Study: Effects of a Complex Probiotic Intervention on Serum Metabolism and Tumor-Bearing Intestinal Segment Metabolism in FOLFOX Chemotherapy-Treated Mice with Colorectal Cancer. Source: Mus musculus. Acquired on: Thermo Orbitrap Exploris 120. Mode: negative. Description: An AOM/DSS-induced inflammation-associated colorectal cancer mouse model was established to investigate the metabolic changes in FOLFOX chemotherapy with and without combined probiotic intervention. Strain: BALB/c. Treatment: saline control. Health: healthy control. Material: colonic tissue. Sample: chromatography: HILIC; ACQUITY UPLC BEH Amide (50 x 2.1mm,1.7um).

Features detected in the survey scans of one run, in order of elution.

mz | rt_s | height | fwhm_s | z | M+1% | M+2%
506.323 | 114 | 3.7e5 | 3 | - | - | -
282.082 | 114 | 2.5e5 | 9 | - | - | -
637.307 | 114 | 2.0e5 | 3 | - | - | -
530.172 | 114 | 1.6e5 | 3 | - | - | -
571.129 | 114 | 1.6e6 | 3 | 1 | 32 | -
557.134 | 114 | 1.1e6 | 3 | 1 | 25 | -
573.105 | 114 | 8.4e5 | 3 | - | - | -
352.049 | 114 | 4.7e5 | 5 | 1 | 36 | -
926.471 | 114 | 4.7e5 | 3 | - | - | -
610.370 | 114 | 4.2e5 | 3 | - | - | -
478.096 | 114 | 3.6e5 | 4 | - | - | -
261.045 | 114 | 2.9e5 | 8 | - | - | -
746.176 | 114 | 2.5e5 | 3 | - | - | -
636.102 | 114 | 2.3e5 | 3 | - | - | -
379.085 | 115 | 1.7e6 | 5 | 1 | 17 | -
395.059 | 115 | 1.2e6 | 5 | 1 | 20 | -
632.340 | 115 | 1.1e6 | 5 | 1 | 33 | -
557.319 | 115 | 7.6e5 | 5 | - | - | -
1030.482 | 115 | 7.2e5 | 3 | - | - | -
291.056 | 115 | 6.7e5 | 5 | - | - | -
221.011 | 115 | 6.5e5 | 4 | - | - | -
307.033 | 115 | 5.1e5 | 4 | - | - | -
825.397 | 115 | 4.1e5 | 3 | - | - | -
235.108 | 115 | 3.7e5 | 3 | - | - | -
530.300 | 115 | 3.6e5 | 4 | - | - | -
592.395 | 115 | 3.3e5 | 4 | - | - | -
469.104 | 115 | 2.7e5 | 3 | - | - | -
647.165 | 115 | 2.1e5 | 3 | - | - | -
504.307 | 115 | 2.0e5 | 3 | - | - | -
204.047 | 115 | 1.9e5 | 4 | - | - | -
837.435 | 116 | 1.3e6 | 4 | - | - | -
746.371 | 116 | 7.6e5 | 3 | 1 | 32 | -
987.676 | 116 | 7.1e5 | 3 | 1 | 48 | -
810.416 | 116 | 7.0e5 | 4 | - | - | -
189.055 | 116 | 6.7e5 | 6 | - | - | -
115.021 | 116 | 5.2e5 | 7 | - | - | -
886.454 | 116 | 3.5e5 | 3 | - | - | -
839.452 | 116 | 3.4e5 | 5 | - | - | -
1105.518 | 116 | 3.3e5 | 3 | - | - | -
672.333 | 116 | 2.5e5 | 3 | - | - | -
86.050 | 116 | 2.3e5 | 3 | - | - | -
542.336 | 116 | 1.6e6 | 4 | - | - | -
217.011 | 116 | 1.4e6 | 5 | - | - | -
1103.758 | 116 | 9.2e5 | 3 | - | - | -
943.651 | 116 | 7.0e5 | 7 | - | - | -
265.118 | 116 | 5.8e5 | 3 | - | - | -
494.359 | 116 | 5.3e5 | 3 | - | - | -
708.403 | 116 | 4.5e5 | 3 | - | - | -
466.291 | 116 | 3.7e5 | 5 | - | - | -
724.377 | 116 | 3.0e5 | 3 | - | - | -
760.425 | 116 | 2.4e5 | 3 | - | - | -
188.056 | 116 | 1.9e5 | 9 | - | - | -
1079.499 | 116 | 1.4e5 | 4 | - | - | -
215.139 | 117 | 9.4e5 | 3 | - | - | -
1077.741 | 117 | 9.1e5 | 3 | 1 | 43 | -
811.419 | 117 | 8.2e5 | 4 | 1 | 48 | -
971.680 | 117 | 8.0e5 | 3 | 1 | 64 | -
720.356 | 117 | 7.1e5 | 4 | 1 | 30 | -
584.389 | 117 | 6.5e5 | 2 | - | - | -
476.276 | 117 | 5.5e5 | 4 | - | - | -
772.424 | 117 | 5.0e5 | 3 | - | - | -
554.380 | 117 | 4.9e5 | 4 | - | - | -
1016.505 | 117 | 4.7e5 | 2 | - | - | -
1000.473 | 117 | 2.6e5 | 7 | - | - | -
516.321 | 118 | 1.7e6 | 3 | 1 | 25 | 29
552.365 | 118 | 1.2e6 | 3 | 1 | 33 | -
490.328 | 118 | 8.7e5 | 3 | 1 | 32 | -
145.050 | 118 | 8.6e5 | 5 | - | - | -
1051.725 | 118 | 6.1e5 | 3 | - | - | -
478.326 | 118 | 5.7e5 | 3 | - | - | -
632.376 | 118 | 5.1e5 | 4 | - | - | -
682.388 | 118 | 4.0e5 | 3 | - | - | -
784.400 | 118 | 3.7e5 | 3 | - | - | -
293.113 | 118 | 3.6e5 | 3 | - | - | -
277.023 | 118 | 3.2e5 | 7 | - | - | -
241.092 | 118 | 2.9e5 | 5 | - | - | -
604.308 | 118 | 2.5e5 | 3 | - | - | -
526.313 | 118 | 2.4e5 | 3 | - | - | -
655.355 | 118 | 2.0e5 | 3 | - | - | -
616.345 | 118 | 1.7e6 | 4 | 1 | 29 | 26
494.323 | 118 | 8.3e5 | 4 | - | - | -
576.326 | 118 | 6.9e5 | 5 | 1 | 38 | -
656.338 | 118 | 6.0e5 | 4 | - | - | -
187.001 | 118 | 4.3e5 | 12 | - | - | -
933.626 | 118 | 3.6e5 | 3 | - | - | -
579.375 | 118 | 3.6e5 | 3 | - | - | -
944.653 | 118 | 3.6e5 | 7 | - | - | -
746.409 | 118 | 3.1e5 | 5 | - | - | -
389.289 | 118 | 1.9e5 | 38 | - | - | -
658.353 | 118 | 1.7e5 | 3 | - | - | -
161.035 | 118 | 1.4e5 | 8 | - | - | -
122.024 | 119 | 1.5e6 | 3 | - | - | -
556.360 | 119 | 1.4e6 | 3 | 1 | 29 | -
527.308 | 119 | 1.4e6 | 4 | 1 | 22 | -
541.327 | 119 | 8.6e5 | 4 | - | - | -
592.300 | 119 | 5.6e5 | 3 | - | - | -
450.261 | 119 | 5.1e5 | 4 | - | - | -
546.316 | 119 | 3.9e5 | 3 | - | - | -
514.306 | 119 | 3.0e5 | 4 | - | - | -
727.412 | 119 | 3.0e5 | 5 | - | - | -
360.110 | 119 | 2.7e5 | 9 | - | - | -
562.289 | 119 | 2.7e5 | 3 | - | - | -
269.248 | 119 | 2.2e5 | 42 | - | - | -
219.174 | 119 | 1.5e5 | 9 | - | - | -
335.065 | 119 | 1.3e5 | 5 | - | - | -
450.297 | 120 | 1.4e6 | 4 | - | - | -
171.027 | 120 | 1.2e6 | 10 | - | - | -
919.650 | 120 | 6.5e5 | 3 | 1 | 50 | -
529.324 | 120 | 6.3e5 | 3 | - | - | -
917.637 | 120 | 6.1e5 | 3 | 1 | 51 | -
549.290 | 120 | 5.0e5 | 4 | - | - | -
901.601 | 120 | 4.7e5 | 5 | 1 | 54 | -
330.202 | 120 | 3.6e5 | 5 | - | - | -
565.264 | 120 | 3.4e5 | 4 | - | - | -
275.057 | 120 | 2.8e5 | 15 | - | - | -
393.198 | 120 | 2.0e5 | 4 | - | - | -
590.330 | 120 | 7.3e5 | 4 | - | - | -
550.312 | 120 | 7.0e5 | 3 | 1 | 37 | -
566.286 | 120 | 5.6e5 | 3 | - | - | -
283.081 | 120 | 4.9e5 | 2 | - | - | -
630.323 | 120 | 4.2e5 | 9 | - | - | -
875.586 | 120 | 3.2e5 | 3 | - | - | -
210.037 | 120 | 2.8e5 | 11 | - | - | -
102.027 | 120 | 2.5e5 | 7 | - | - | -
728.359 | 120 | 2.2e5 | 3 | - | - | -
380.140 | 120 | 1.7e5 | 3 | - | - | -
432.223 | 120 | 1.7e5 | 7 | - | - | -
308.001 | 120 | 1.4e5 | 24 | - | - | -
158.061 | 120 | 1.4e5 | 6 | - | - | -
215.048 | 120 | 1.3e5 | 6 | - | - | -
501.293 | 121 | 1.6e6 | 3 | 1 | 26 | -
523.275 | 121 | 1.2e6 | 3 | 1 | 32 | -
515.308 | 121 | 1.1e6 | 3 | - | - | -
539.248 | 121 | 9.2e5 | 3 | 1 | 23 | -
497.310 | 121 | 5.8e5 | 4 | 1 | 44 | -
536.274 | 121 | 5.5e5 | 3 | - | - | -
520.300 | 121 | 5.5e5 | 3 | - | - | -
488.290 | 121 | 2.8e5 | 3 | - | - | -
395.032 | 121 | 2.4e5 | 16 | - | - | -
720.393 | 121 | 2.4e5 | 3 | - | - | -
196.047 | 121 | 2.3e5 | 3 | - | - | -
496.256 | 121 | 2.2e5 | 3 | - | - | -
133.031 | 121 | 2.1e5 | 9 | - | - | -
95.025 | 121 | 1.8e5 | 9 | - | - | -
227.066 | 121 | 1.7e5 | 8 | - | - | -
309.941 | 121 | 1.6e5 | 6 | - | - | -
257.238 | 121 | 1.5e5 | 9 | - | - | -
350.057 | 121 | 1.4e5 | 5 | - | - | -
155.009 | 122 | 1.7e6 | 4 | - | - | -
111.020 | 122 | 1.0e6 | 5 | - | - | -
392.032 | 122 | 5.2e5 | 6 | - | - | -
240.098 | 122 | 2.9e5 | 7 | - | - | -
303.093 | 122 | 2.3e5 | 6 | - | - | -
418.109 | 122 | 2.3e5 | 3 | - | - | -
283.050 | 122 | 1.6e5 | 6 | - | - | -
99.021 | 122 | 1.5e5 | 7 | - | - | -
189.975 | 122 | 1.5e5 | 7 | - | - | -
180.077 | 122 | 1.4e5 | 9 | - | - | -
156.990 | 122 | 1.3e6 | 7 | - | - | -
217.002 | 122 | 1.1e6 | 5 | - | - | -
201.025 | 122 | 1.0e6 | 6 | 1 | 11 | 16
485.090 | 122 | 2.7e5 | 9 | - | - | -
171.014 | 122 | 2.4e5 | 8 | - | - | -
231.035 | 122 | 2.2e5 | 11 | - | - | -
346.044 | 122 | 2.0e5 | 10 | - | - | -
239.986 | 122 | 1.7e5 | 3 | - | - | -
521.259 | 122 | 1.7e5 | 6 | - | - | -
148.040 | 122 | 1.4e5 | 10 | - | - | -
503.266 | 122 | 1.3e5 | 5 | - | - | -
151.061 | 123 | 1.0e6 | 5 | - | - | -
134.894 | 123 | 9.3e5 | 16 | - | - | -
352.050 | 123 | 7.4e5 | 9 | - | - | -
255.018 | 123 | 5.1e5 | 35 | - | - | -
349.075 | 123 | 3.7e5 | 7 | - | - | -
136.891 | 123 | 3.0e5 | 16 | - | - | -
174.001 | 123 | 2.8e5 | 12 | - | - | -
98.021 | 123 | 2.1e5 | 5 | - | - | -
160.061 | 123 | 1.9e5 | 5 | - | - | -
184.061 | 123 | 1.5e5 | 4 | - | - | -
188.035 | 123 | 1.5e5 | 6 | - | - | -
131.071 | 123 | 1.4e5 | 3 | - | - | -
287.057 | 123 | 9.6e5 | 3 | - | - | -
284.061 | 123 | 7.4e5 | 8 | - | - | -
200.061 | 123 | 6.1e5 | 3 | - | - | -
368.023 | 123 | 4.6e5 | 8 | - | - | -
365.049 | 123 | 2.9e5 | 5 | - | - | -
286.061 | 123 | 2.3e5 | 3 | - | - | -
325.031 | 123 | 1.9e5 | 7 | - | - | -
495.243 | 123 | 1.9e5 | 3 | - | - | -
227.999 | 123 | 1.7e5 | 12 | - | - | -
249.987 | 123 | 1.3e5 | 6 | - | - | -
249.078 | 124 | 9.3e5 | 5 | 1 | 9 | -
302.054 | 124 | 3.8e5 | 4 | - | - | -
248.082 | 124 | 2.2e5 | 5 | - | - | -
257.042 | 124 | 2.1e5 | 7 | - | - | -
453.001 | 124 | 1.5e5 | 7 | - | - | -
135.920 | 124 | 1.3e5 | 18 | - | - | -
296.073 | 125 | 1.6e6 | 5 | 1 | 7 | -
286.176 | 125 | 2.9e5 | 3 | - | - | -
269.053 | 125 | 2.9e5 | 4 | - | - | -
233.077 | 125 | 1.6e5 | 4 | - | - | -
453.284 | 125 | 1.0e6 | 5 | 1 | 26 | -
470.274 | 125 | 3.5e5 | 7 | 1 | 26 | -
492.256 | 125 | 1.9e5 | 6 | - | - | -
279.134 | 125 | 1.9e5 | 3 | - | - | -
289.036 | 125 | 1.8e5 | 11 | - | - | -
443.255 | 125 | 1.6e5 | 5 | - | - | -
508.230 | 125 | 1.6e5 | 5 | - | - | -
160.935 | 125 | 1.5e5 | 10 | - | - | -
157.011 | 125 | 1.4e5 | 6 | - | - | -
540.329 | 125 | 1.4e5 | 3 | - | - | -
150.042 | 125 | 1.3e5 | 3 | - | - | -
265.118 | 126 | 5.7e5 | 3 | - | - | -
291.044 | 126 | 3.3e5 | 4 | - | - | -
305.056 | 126 | 2.3e5 | 3 | - | - | -
335.059 | 126 | 1.6e5 | 7 | - | - | -
354.039 | 126 | 1.4e5 | 5 | - | - | -
512.298 | 126 | 1.3e5 | 3 | - | - | -
119.947 | 127 | 4.3e5 | 23 | - | - | -
247.042 | 127 | 2.7e5 | 3 | - | - | -
444.080 | 127 | 2.5e5 | 3 | - | - | -
184.047 | 127 | 1.4e5 | 4 | - | - | -
100.933 | 127 | 1.4e5 | 6 | - | - | -
251.128 | 127 | 1.3e5 | 3 | - | - | -
209.948 | 128 | 1.3e6 | 11 | 1 | 13 | 14
225.926 | 128 | 2.3e5 | 19 | - | - | -
191.082 | 128 | 1.9e5 | 3 | - | - | -
243.899 | 128 | 1.6e5 | 21 | - | - | -
188.971 | 129 | 2.1e5 | 7 | - | - | -
172.994 | 129 | 1.4e5 | 7 | - | - | -
129.030 | 130 | 7.2e5 | 3 | - | - | -
201.124 | 130 | 5.7e5 | 4 | - | - | -
86.024 | 130 | 4.4e5 | 4 | - | - | -
231.134 | 130 | 4.0e5 | 3 | - | - | -
162.939 | 130 | 5.8e5 | 26 | - | - | -
202.987 | 130 | 4.2e5 | 9 | - | - | -
187.009 | 130 | 3.3e5 | 10 | - | - | -
340.067 | 130 | 2.4e5 | 3 | - | - | -
288.083 | 130 | 1.9e5 | 3 | - | - | -
240.035 | 130 | 1.6e5 | 34 | - | - | -
141.016 | 131 | 1.3e6 | 3 | - | - | -
221.092 | 131 | 1.1e6 | 4 | 1 | 12 | -
127.001 | 131 | 6.7e5 | 18 | - | - | -
306.057 | 131 | 6.5e5 | 4 | 1 | 12 | -
251.103 | 131 | 5.9e5 | 4 | 1 | 11 | -
328.039 | 131 | 4.4e5 | 4 | - | - | -
142.975 | 131 | 2.2e5 | 18 | - | - | -
206.045 | 131 | 1.8e5 | 3 | - | - | -
344.013 | 131 | 1.7e5 | 5 | - | - | -
306.069 | 131 | 1.5e5 | 3 | - | - | -
153.030 | 131 | 1.4e5 | 5 | - | - | -
305.073 | 131 | 1.4e5 | 3 | - | - | -
160.040 | 132 | 1.8e6 | 3 | - | - | -
204.030 | 132 | 8.9e5 | 3 | 1 | 13 | -
582.376 | 132 | 2.3e5 | 3 | - | - | -
393.161 | 132 | 2.0e5 | 4 | - | - | -
302.098 | 132 | 1.9e5 | 4 | - | - | -
484.303 | 132 | 1.8e5 | 3 | - | - | -
255.046 | 132 | 1.8e5 | 33 | - | - | -
259.012 | 132 | 3.0e5 | 3 | - | - | -
157.025 | 132 | 1.9e5 | 11 | - | - | -
330.166 | 132 | 1.6e5 | 6 | - | - | -
114.936 | 132 | 1.6e5 | 41 | - | - | -
290.059 | 132 | 1.5e5 | 6 | - | - | -
273.065 | 133 | 3.1e5 | 9 | - | - | -
336.061 | 133 | 3.0e5 | 8 | 1 | 11 | -
101.981 | 133 | 1.6e5 | 25 | - | - | -
556.360 | 134 | 3.7e5 | 3 | - | - | -
482.324 | 134 | 2.2e5 | 3 | - | - | -
559.335 | 134 | 2.0e5 | 3 | - | - | -
230.996 | 134 | 1.1e6 | 4 | 1 | 11 | -
480.308 | 134 | 4.5e5 | 3 | - | - | -
628.310 | 134 | 2.8e5 | 3 | 1 | 30 | -
394.161 | 135 | 2.0e5 | 5 | - | - | -
121.944 | 135 | 1.6e5 | 24 | - | - | -
468.307 | 135 | 1.3e5 | 3 | - | - | -
602.294 | 136 | 4.1e5 | 4 | 1 | 25 | -
423.274 | 136 | 1.3e5 | 4 | - | - | -
454.292 | 137 | 3.4e5 | 4 | - | - | -
222.951 | 137 | 2.8e5 | 22 | - | - | -
190.071 | 137 | 1.6e5 | 4 | - | - | -
249.091 | 137 | 2.1e5 | 5 | - | - | -
314.064 | 138 | 7.5e5 | 6 | 1 | 11 | 33
278.087 | 138 | 6.1e5 | 8 | 1 | 13 | -
572.298 | 138 | 4.1e5 | 3 | 1 | 33 | -
206.974 | 138 | 3.0e5 | 25 | - | - | -
260.077 | 138 | 2.3e5 | 5 | - | - | -
570.282 | 139 | 4.9e5 | 3 | 1 | 29 | -
508.303 | 139 | 1.4e5 | 3 | - | - | -
88.040 | 139 | 1.2e6 | 6 | - | - | -
251.103 | 139 | 4.2e5 | 3 | - | - | -
231.134 | 139 | 3.5e5 | 3 | - | - | -
280.103 | 139 | 2.5e5 | 6 | - | - | -
506.287 | 139 | 2.2e5 | 3 | - | - | -
215.027 | 139 | 1.9e5 | 3 | - | - | -
653.244 | 139 | 1.8e5 | 3 | - | - | -
590.248 | 139 | 1.4e5 | 3 | - | - | -
351.140 | 139 | 1.4e5 | 3 | - | - | -
669.217 | 139 | 1.3e5 | 3 | - | - | -
544.266 | 140 | 5.8e5 | 4 | 1 | 34 | -
119.035 | 140 | 5.4e5 | 6 | - | - | -
220.082 | 140 | 5.1e5 | 8 | - | - | -
546.282 | 140 | 4.4e5 | 3 | - | - | -
242.051 | 140 | 4.0e5 | 9 | - | - | -
522.282 | 141 | 1.2e6 | 3 | 1 | 27 | -
619.287 | 141 | 1.2e6 | 3 | 1 | 30 | -
643.287 | 141 | 8.7e5 | 3 | 1 | 30 | 15
480.272 | 141 | 5.2e5 | 3 | 1 | 24 | -
117.055 | 141 | 2.3e5 | 5 | - | - | -
299.073 | 141 | 1.6e5 | 12 | - | - | -
431.105 | 141 | 1.3e5 | 5 | - | - | -
285.093 | 141 | 1.3e6 | 5 | 1 | 9 | -
206.045 | 141 | 1.1e6 | 4 | 1 | 12 | -
222.097 | 141 | 7.1e5 | 4 | 1 | 9 | -
236.078 | 141 | 4.1e5 | 4 | - | - | -
258.074 | 141 | 3.3e5 | 4 | - | - | -
621.302 | 141 | 2.7e5 | 3 | - | - | -
581.308 | 141 | 1.8e5 | 3 | - | - | -
578.344 | 141 | 1.8e5 | 3 | - | - | -
143.991 | 142 | 4.3e5 | 19 | - | - | -
520.267 | 142 | 1.9e5 | 3 | - | - | -
291.022 | 142 | 1.3e5 | 4 | - | - | -
294.994 | 143 | 5.6e5 | 28 | - | - | -
134.047 | 143 | 4.3e5 | 23 | - | - | -
310.968 | 143 | 2.5e5 | 26 | - | - | -
251.014 | 143 | 3.3e5 | 5 | - | - | -
99.006 | 143 | 2.3e5 | 18 | - | - | -
253.092 | 143 | 1.6e5 | 4 | - | - | -
188.082 | 143 | 1.5e5 | 4 | - | - | -
183.015 | 144 | 1.2e6 | 7 | 1 | 5 | -
546.280 | 144 | 4.4e5 | 3 | 1 | 30 | -
229.032 | 144 | 3.6e5 | 5 | - | - | -
609.276 | 144 | 2.9e5 | 3 | - | - | -
562.253 | 144 | 2.3e5 | 3 | - | - | -
625.249 | 144 | 2.0e5 | 3 | - | - | -
203.999 | 145 | 4.3e5 | 14 | - | - | -
236.991 | 145 | 2.1e5 | 14 | - | - | -
172.957 | 145 | 1.4e5 | 37 | - | - | -
219.977 | 145 | 6.1e5 | 14 | - | - | -
299.005 | 145 | 3.0e5 | 12 | - | - | -
301.979 | 145 | 1.5e5 | 12 | - | - | -
381.006 | 145 | 1.4e5 | 10 | - | - | -
283.028 | 146 | 3.6e5 | 12 | 1 | 15 | -
508.303 | 146 | 3.4e5 | 3 | - | - | -
266.084 | 146 | 2.3e5 | 3 | - | - | -
619.287 | 146 | 2.1e5 | 3 | - | - | -
292.019 | 146 | 1.9e5 | 14 | - | - | -
359.013 | 146 | 1.4e5 | 6 | - | - | -
173.092 | 146 | 1.4e5 | 3 | - | - | -
510.318 | 146 | 1.3e5 | 3 | - | - | -
496.266 | 147 | 3.0e5 | 3 | - | - | -
201.124 | 147 | 1.3e6 | 3 | - | - | -
597.303 | 147 | 6.4e5 | 3 | 1 | 25 | -
327.217 | 147 | 5.1e5 | 5 | 1 | 22 | -
404.061 | 147 | 2.6e5 | 3 | - | - | -
309.057 | 147 | 2.5e5 | 3 | - | - | -
388.085 | 147 | 2.2e5 | 3 | - | - | -
356.170 | 147 | 1.4e5 | 7 | - | - | -
325.034 | 147 | 1.4e5 | 3 | - | - | -
246.074 | 148 | 1.2e6 | 4 | 1 | 10 | -
306.082 | 148 | 8.4e5 | 4 | 1 | 24 | 14
147.045 | 148 | 7.1e5 | 4 | - | - | -
262.048 | 148 | 5.9e5 | 3 | - | - | -
322.060 | 148 | 5.3e5 | 4 | - | - | -
249.048 | 148 | 3.9e5 | 3 | - | - | -
329.232 | 148 | 2.9e5 | 5 | - | - | -
286.002 | 148 | 2.5e5 | 10 | - | - | -
349.099 | 148 | 2.4e5 | 23 | - | - | -
482.287 | 148 | 2.1e5 | 3 | - | - | -
351.131 | 148 | 2.1e5 | 3 | - | - | -
411.139 | 148 | 1.9e5 | 3 | - | - | -
204.063 | 148 | 1.8e5 | 3 | - | - | -
446.090 | 148 | 1.8e5 | 3 | - | - | -
265.022 | 148 | 1.6e5 | 3 | - | - | -
345.079 | 149 | 1.8e6 | 4 | 1 | 10 | -
628.170 | 149 | 1.5e6 | 3 | 1 | 25 | -
364.086 | 149 | 1.0e6 | 4 | 1 | 13 | -
367.061 | 149 | 7.0e5 | 3 | - | - | -
380.060 | 149 | 6.9e5 | 3 | - | - | -
601.151 | 149 | 6.4e5 | 3 | - | - | -
565.174 | 149 | 4.5e5 | 3 | - | - | -
383.035 | 149 | 4.3e5 | 3 | - | - | -
493.107 | 149 | 2.6e5 | 3 | - | - | -
665.326 | 149 | 2.5e5 | 3 | - | - | -
462.062 | 149 | 2.3e5 | 3 | - | - | -
146.045 | 149 | 2.1e5 | 5 | - | - | -
318.060 | 149 | 2.0e5 | 3 | - | - | -
340.042 | 149 | 1.4e5 | 3 | - | - | -
440.072 | 149 | 1.4e5 | 3 | - | - | -
332.266 | 149 | 1.4e5 | 63 | - | - | -
571.287 | 149 | 1.7e6 | 3 | - | - | -
436.086 | 149 | 1.6e6 | 3 | 1 | 15 | -
458.068 | 149 | 4.0e5 | 3 | - | - | -
719.177 | 149 | 3.0e5 | 3 | - | - | -
474.042 | 149 | 2.7e5 | 3 | - | - | -
125.900 | 149 | 1.9e5 | 61 | - | - | -
160.061 | 150 | 1.7e6 | 4 | - | - | -
581.308 | 150 | 6.2e5 | 3 | - | - | -
267.025 | 150 | 5.2e5 | 6 | 1 | 22 | -
259.012 | 150 | 4.8e5 | 7 | - | - | -
